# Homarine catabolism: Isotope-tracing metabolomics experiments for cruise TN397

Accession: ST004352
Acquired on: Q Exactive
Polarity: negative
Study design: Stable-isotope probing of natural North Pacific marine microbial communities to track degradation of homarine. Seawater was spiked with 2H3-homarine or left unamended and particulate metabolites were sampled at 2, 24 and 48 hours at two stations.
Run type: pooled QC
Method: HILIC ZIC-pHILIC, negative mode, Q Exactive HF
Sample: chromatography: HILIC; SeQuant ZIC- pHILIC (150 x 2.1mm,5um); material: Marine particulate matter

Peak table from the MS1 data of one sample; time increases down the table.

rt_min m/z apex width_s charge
6.74 159.0768 7.2e4 35 -
6.78 154.9466 1.1e5 16 -
6.78 239.1401 7.7e4 54 -
6.78 115.0139 6.1e4 15 -
6.80 172.9574 3.4e5 31 -
6.80 89.0233 3.4e5 48 -
6.81 157.0115 5.0e4 11 -
6.81 114.0550 4.5e4 16 -
6.83 108.0557 5.6e5 4 -
6.83 177.0777 4.1e5 4 -
6.83 108.0193 4.0e5 6 -
6.83 160.0621 3.8e5 4 -
6.83 162.0666 3.8e5 6 -
6.83 96.9590 3.6e5 4 -
6.83 179.0569 3.4e5 4 -
6.83 149.0461 3.4e5 4 -
6.83 189.0778 3.1e5 5 -
6.83 161.0460 2.9e5 4 -
6.83 202.0732 2.8e5 4 -
6.83 200.0939 2.7e5 4 -
6.83 84.0192 2.6e5 4 -
6.83 133.0398 2.6e5 4 -
6.83 125.0347 2.5e5 4 -
6.83 119.0241 2.4e5 4 -
6.83 151.0617 2.3e5 4 -
6.83 94.0400 2.1e5 4 -
6.83 164.0458 2.0e5 4 -
6.83 139.0505 1.9e5 4 -
6.83 127.0503 1.9e5 6 -
6.83 184.0623 1.9e5 5 -
6.83 225.0893 1.9e5 5 -
6.83 112.0396 1.9e5 4 -
6.83 117.0198 1.9e5 5 -
6.83 204.0889 1.8e5 5 -
6.83 187.0620 1.8e5 6 -
6.83 109.0509 1.8e5 8 -
6.83 140.0457 1.8e5 4 -
6.83 137.0460 1.7e5 6 -
6.83 173.0463 1.7e5 4 -
6.83 191.0935 1.7e5 4 -
6.83 216.0890 1.6e5 4 -
6.83 201.0780 1.6e5 6 -
6.83 152.0458 1.6e5 6 -
6.83 112.0506 1.5e5 4 -
6.83 98.0349 1.5e5 6 -
6.83 158.0465 1.5e5 6 -
6.83 154.0615 1.4e5 7 -
6.83 164.0823 1.4e5 4 -
6.83 213.0890 1.3e5 8 -
6.83 178.0727 1.3e5 5 -
6.83 126.0300 1.2e5 5 -
6.83 151.0506 1.2e5 3 -
6.83 94.0036 1.2e5 4 -
6.83 191.0568 1.1e5 5 -
6.83 80.0243 1.1e5 4 -
6.83 112.0142 1.0e5 4 -
6.83 176.0573 9.7e4 6 -
6.83 230.1048 9.6e4 5 -
6.83 200.0573 9.4e4 3 -
6.83 243.1001 8.7e4 6 -
6.83 201.0891 8.6e4 8 -
6.83 192.0776 8.4e4 6 -
6.83 169.0514 7.9e4 11 -
6.83 223.0736 7.8e4 6 -
6.83 187.0732 7.6e4 4 -
6.83 99.0553 7.5e4 11 -
6.83 93.0447 7.4e4 15 -
6.83 132.0194 7.1e4 5 -
6.83 96.0444 6.6e4 11 -
6.83 189.0887 6.6e4 14 -
6.83 180.0774 6.3e4 9 -
6.83 147.0555 6.2e4 6 -
6.83 211.0736 5.9e4 18 -
6.83 149.0542 5.7e4 18 -
6.83 164.0571 5.5e4 6 -
6.83 177.0411 5.3e4 8 -
6.83 237.0893 5.1e4 11 -
6.83 129.0297 4.9e4 33 -
6.83 85.0032 4.8e4 10 -
6.83 116.0343 4.8e4 8 -
6.85 78.9178 6.7e4 88 -
6.85 129.0548 5.4e4 54 -
6.89 135.9442 5.2e5 155 -
6.89 61.0271 7.5e4 10 -
6.91 61.0174 3.4e5 7 -
6.92 81.0447 4.9e5 16 -
6.92 213.0892 6.0e4 9 -
6.92 206.0467 4.2e4 13 -
6.94 196.0624 6.4e4 6 -
6.94 137.0712 4.7e4 5 -
6.95 213.0736 9.3e4 13 -
6.95 115.0058 5.4e4 18 -
6.98 228.0699 6.2e4 16 -
7.00 238.1279 4.3e4 6 -
7.03 61.0367 6.9e4 12 -
7.04 106.9798 2.4e5 10 -
7.04 125.9898 1.3e5 11 -
7.04 272.9725 1.1e5 7 -
7.04 250.9902 6.5e4 5 -
7.04 171.1385 5.7e4 21 -
7.04 93.0193 5.1e4 12 -
7.06 79.9562 3.0e5 10 -
7.06 77.9685 6.8e4 29 -
7.07 298.9571 1.6e5 13 -
7.07 159.0293 1.5e5 13 -
7.07 122.9748 6.2e4 16 -
7.07 493.0960 6.0e4 4 -
7.09 135.0303 3.8e5 16 -
7.12 61.0267 1.0e5 21 -
7.12 96.0444 4.5e4 9 -
7.12 172.0703 4.3e4 12 -
7.13 151.0391 4.3e4 9 -
7.15 214.0802 7.6e4 26 -
7.16 213.0892 7.7e4 19 -
7.16 103.0390 6.4e4 19 -
7.16 179.0569 6.2e4 6 -
7.16 126.0300 6.2e4 19 -
7.16 137.0541 4.7e4 11 -
7.18 147.0303 9.7e4 10 -
7.18 137.0458 7.0e4 15 -
7.18 121.0591 6.6e4 21 -
7.20 150.0164 5.5e4 22 -
7.20 115.0058 4.9e4 5 -
7.21 108.0444 6.3e4 23 -
7.21 302.0008 5.7e4 25 -
7.26 148.0430 1.0e5 22 -
7.27 226.0835 5.1e4 12 -
7.29 81.0447 5.8e5 12 -
7.29 147.0668 5.7e5 13 -
7.29 61.0173 5.3e5 9 -
7.29 135.0668 3.7e5 4 -
7.29 119.0241 2.6e5 5 -
7.29 160.0621 2.3e5 5 -
7.29 202.0732 2.1e5 5 -
7.29 84.0192 2.1e5 14 -
7.29 94.0036 1.6e5 5 -
7.29 184.0623 1.6e5 5 -
7.29 109.0509 1.5e5 9 -
7.29 117.0196 1.4e5 5 -
7.29 178.0617 1.3e5 5 -
7.29 139.0502 1.3e5 4 -
7.29 112.0506 1.2e5 6 -
7.29 154.0615 1.0e5 14 -
7.29 204.0886 9.5e4 12 -
7.29 80.0243 9.3e4 14 -
7.29 61.0268 9.1e4 5 -
7.29 110.0713 8.6e4 9 -
7.29 147.0555 8.3e4 6 -
7.29 143.0354 7.7e4 21 -
7.29 169.0514 6.6e4 15 -
7.29 99.0553 5.6e4 5 -
7.29 114.0550 5.0e4 10 -
7.32 61.0103 5.1e4 9 -
7.33 139.0158 3.4e5 19 -
7.33 140.9853 5.4e4 29 -
7.33 80.0107 5.3e4 16 -
7.35 61.0269 8.1e4 13 -
7.35 155.0012 6.0e4 9 -
7.39 61.0041 9.8e4 15 -
7.41 213.0737 6.5e4 10 -
7.42 109.0049 6.7e4 18 -
7.44 115.0058 5.8e4 21 -
7.45 146.9725 5.0e4 5 -
7.47 81.0447 5.9e5 70 -
7.47 87.0440 3.7e5 61 -
7.47 61.0430 5.7e4 17 -
7.47 171.1384 4.8e4 7 -
7.48 175.0620 4.6e5 5 -
7.48 135.0668 4.0e5 5 -
7.48 172.0623 2.8e5 5 -
7.48 184.0623 1.9e5 5 -
7.48 179.0570 1.8e5 6 -
7.48 225.0894 1.8e5 5 -
7.48 94.0036 1.7e5 10 -
7.48 117.0195 1.4e5 5 -
7.48 191.0934 1.4e5 5 -
7.48 213.0891 1.2e5 5 -
7.48 93.0194 1.1e5 7 -
7.48 183.0671 9.9e4 17 -
7.48 228.0890 9.4e4 13 -
7.48 149.0825 8.8e4 12 -
7.48 158.0716 8.8e4 8 -
7.48 211.0736 8.6e4 9 -
7.48 117.0448 7.9e4 13 -
7.48 205.0730 7.2e4 8 -
7.48 189.0889 6.7e4 5 -
7.48 119.0479 6.1e4 10 -
7.48 165.0410 5.3e4 12 -
7.50 162.0415 2.6e5 24 -
7.51 126.9863 4.4e5 14 -
7.51 336.0798 9.0e4 14 -
7.53 61.0050 8.6e4 6 -
7.54 214.0809 1.0e5 13 -
7.54 122.9748 7.4e4 16 -
7.56 151.0393 4.3e4 9 -
7.57 61.0044 8.1e4 6 -
7.59 146.0453 7.6e4 13 -
7.60 92.0247 5.1e5 9 -
7.62 96.9764 3.6e5 52 -
7.62 61.0362 1.0e5 15 -
7.62 155.0820 7.9e4 16 -
7.62 96.0444 7.2e4 29 -
7.62 82.9598 6.8e4 49 -
7.62 131.0604 5.0e4 8 -
7.62 80.0106 4.8e4 4 -
7.65 124.0507 5.7e5 25 -
7.65 95.0240 5.0e5 26 -
7.65 135.0667 4.9e5 4 -
7.65 160.0622 4.2e5 5 -
7.65 97.0397 4.1e5 36 -
7.65 108.0557 4.0e5 5 -
7.65 108.0193 3.8e5 13 -
7.65 177.0777 3.6e5 5 -
7.65 162.0667 3.6e5 5 -
7.65 189.0778 3.5e5 4 -
7.65 179.0570 3.4e5 3 -
7.65 149.0462 3.3e5 5 -
7.65 119.0241 3.2e5 4 -
7.65 172.0623 3.0e5 5 -
7.65 184.0624 2.8e5 4 -
7.65 200.0939 2.7e5 4 -
7.65 133.0399 2.7e5 4 -
7.65 160.0510 2.6e5 4 -
7.65 158.0466 2.5e5 4 -
7.65 216.0890 2.5e5 4 -
7.65 121.0398 2.4e5 21 -
7.65 198.0783 2.3e5 5 -
7.65 187.0622 2.2e5 4 -
7.65 178.0617 2.2e5 5 -
7.65 146.0352 2.1e5 5 -
7.65 202.0734 2.1e5 4 -
7.65 173.0463 2.0e5 4 -
7.65 201.0779 2.0e5 4 -
7.65 117.0198 2.0e5 5 -
7.65 225.0891 1.9e5 4 -
7.65 137.0348 1.9e5 13 -
7.65 151.0617 1.9e5 5 -
7.65 152.0458 1.8e5 5 -
7.65 164.0459 1.8e5 5 -
7.65 190.0731 1.8e5 5 -
7.65 149.0826 1.8e5 3 -
7.65 140.0458 1.7e5 7 -
7.65 213.0892 1.7e5 5 -
7.65 161.0826 1.7e5 4 -
7.65 94.0400 1.5e5 7 -
7.65 137.0461 1.5e5 7 -
7.65 174.0667 1.5e5 5 -
7.65 174.0780 1.4e5 5 -
7.65 203.0935 1.4e5 5 -
7.65 185.0827 1.4e5 12 -
7.65 138.0301 1.4e5 38 -
7.65 120.0193 1.4e5 5 -
7.65 127.0503 1.4e5 9 -
7.65 188.0576 1.4e5 6 -
7.65 191.0570 1.4e5 4 -
7.65 178.0729 1.3e5 5 -
7.65 104.0243 1.3e5 15 -
7.65 112.0506 1.3e5 4 -
7.65 94.0036 1.3e5 5 -
7.65 165.0776 1.3e5 26 -
7.65 158.0717 1.3e5 4 -
7.65 210.0784 1.2e5 5 -
7.65 123.0191 1.2e5 5 -
7.65 110.0237 1.2e5 5 -
7.65 204.0887 1.2e5 7 -
7.65 139.0505 1.1e5 8 -
7.65 243.1002 1.1e5 4 -
7.65 201.0891 1.1e5 5 -
7.65 108.0323 1.1e5 5 -
7.65 196.0626 1.1e5 11 -
7.65 155.0357 1.0e5 4 -
7.65 199.0737 1.0e5 4 -
7.65 147.0304 1.0e5 23 -
7.65 150.0301 9.7e4 6 -
7.65 80.0242 8.5e4 13 -
7.65 142.0402 8.4e4 43 -
7.65 115.0292 8.3e4 36 -
7.65 125.0711 8.2e4 20 -
7.65 176.0574 7.9e4 13 -
7.65 176.0824 7.9e4 6 -
7.65 164.0571 7.5e4 11 -
7.65 151.0506 7.4e4 21 -
7.65 187.0734 6.9e4 11 -
7.65 119.0355 6.5e4 19 -
7.65 112.0142 6.0e4 25 -
7.65 85.0032 5.6e4 14 -
7.65 237.0892 4.8e4 19 -
7.65 199.0622 4.6e4 9 -
7.65 293.1769 4.3e4 13 -
7.67 61.0010 5.5e5 8 -
7.68 155.0013 4.7e4 15 -
7.70 83.0433 5.8e4 13 -
7.70 129.0296 4.7e4 7 -
7.71 61.0269 9.2e4 22 -
7.71 302.0009 9.0e4 15 -
7.73 172.9574 3.4e5 20 -
7.73 170.9963 1.2e5 22 -
7.73 235.9535 5.6e4 8 -
7.73 150.0164 5.4e4 11 -
7.74 129.0378 2.3e5 22 -
7.74 131.0435 5.5e4 8 -
7.76 154.9466 1.1e5 21 -
7.76 61.0430 5.5e4 12 -
7.76 214.0786 5.0e4 5 -
7.76 103.0390 4.6e4 20 -
7.79 84.0192 1.6e5 16 -
7.79 100.9845 1.2e5 80 -
7.79 96.0080 1.1e5 99 -
7.79 126.0664 9.0e4 5 -
7.79 101.0345 6.5e4 38 -
7.79 126.0300 6.4e4 14 -
7.79 176.0458 6.3e4 9 -
7.79 164.0347 6.2e4 10 -
7.80 86.0236 4.4e5 68 -
7.80 203.0823 9.8e4 16 -
7.80 180.0523 9.5e4 14 -
7.80 116.0343 8.2e4 14 -
7.80 199.0735 6.1e4 15 -
7.82 129.0548 5.4e4 19 -
7.83 95.0603 1.1e5 22 -
7.85 140.9183 3.1e5 5 -
7.85 211.9121 4.4e4 4 -
7.86 96.9763 3.9e5 15 -
7.86 208.1102 8.2e4 17 -
7.91 88.0393 4.5e4 7 -
7.92 85.0396 7.3e4 29 -
7.92 146.0463 6.0e4 4 -
7.94 178.0617 1.3e5 6 -
7.94 78.9657 7.0e4 36 -
7.94 117.0448 5.9e4 25 -
7.94 191.0933 5.7e4 15 -
7.96 102.0550 2.2e5 137 -
7.96 61.0271 8.9e4 20 -
7.96 61.0080 5.0e4 8 -
7.98 235.1214 6.9e4 51 -
7.98 61.0366 6.7e4 11 -
7.98 99.0553 5.5e4 10 -
8.00 200.0939 1.6e5 7 -
8.00 77.9685 6.7e4 9 -
8.00 158.0716 5.4e4 5 -
8.02 115.0755 2.9e5 139 -
8.02 82.9598 7.2e4 18 -
8.03 61.0013 3.9e5 5 -
8.03 277.9224 2.0e5 9 -
8.05 213.0736 8.4e4 14 -
8.05 115.0503 5.8e4 4 -
8.05 176.9042 5.1e4 7 -
8.08 197.9955 2.4e5 10 -
8.08 195.9974 2.4e5 8 -
8.08 80.8773 2.1e5 8 -
8.08 168.0495 1.6e5 46 -
8.08 80.9535 1.5e5 6 -
8.08 96.9838 1.3e5 48 -
8.08 301.6837 1.2e5 8 -
8.08 78.9544 1.1e5 6 -
8.08 275.9244 9.5e4 8 -
8.08 88.0393 5.2e4 5 -
8.09 180.8416 2.3e5 40 -
8.09 279.9202 1.1e5 7 -
8.09 138.0220 5.7e4 18 -
8.09 80.0107 5.5e4 12 -
8.11 266.0897 1.3e5 14 -
8.12 80.9289 1.2e5 22 -
8.14 121.0510 5.7e5 7 -
8.14 107.0433 5.6e5 25 -
8.14 76.9869 4.3e5 5 -
8.14 118.0401 3.9e5 7 -
8.14 108.0193 3.4e5 6 -
8.14 161.0462 1.8e5 5 -
8.14 104.0244 1.8e5 6 -
8.14 161.0826 1.4e5 8 -
8.14 76.0029 1.3e5 11 -
8.14 94.9127 1.0e5 19 -
8.14 117.0196 1.0e5 5 -
8.14 108.0386 8.4e4 14 -
8.14 193.0729 7.2e4 8 -
8.15 188.0573 6.6e4 8 -
8.15 78.9658 6.5e4 9 -
8.15 141.9219 5.3e4 7 -
8.17 84.0080 2.1e5 201 -
8.18 267.0739 3.8e5 19 -
8.18 87.0440 3.5e5 71 -
8.18 210.0593 1.2e5 23 -
8.18 112.0143 7.0e4 9 -
8.18 68.0243 7.0e4 7 -
8.20 184.8224 1.7e5 33 -
8.20 301.6835 1.2e5 19 -
8.22 61.0270 1.3e5 33 -
8.22 61.0049 1.2e5 14 -
8.22 290.0073 9.7e4 27 -
8.23 160.8423 2.0e5 19 -
8.23 133.0591 7.7e4 8 -
8.23 348.9981 7.2e4 7 -
8.23 123.7027 6.8e4 30 -
8.23 262.7389 6.3e4 9 -
8.23 226.9816 6.0e4 22 -
8.25 303.6815 1.4e5 40 -
8.25 218.8960 1.3e5 22 -
8.25 255.8819 9.7e4 39 -
8.25 78.9047 8.6e4 32 -
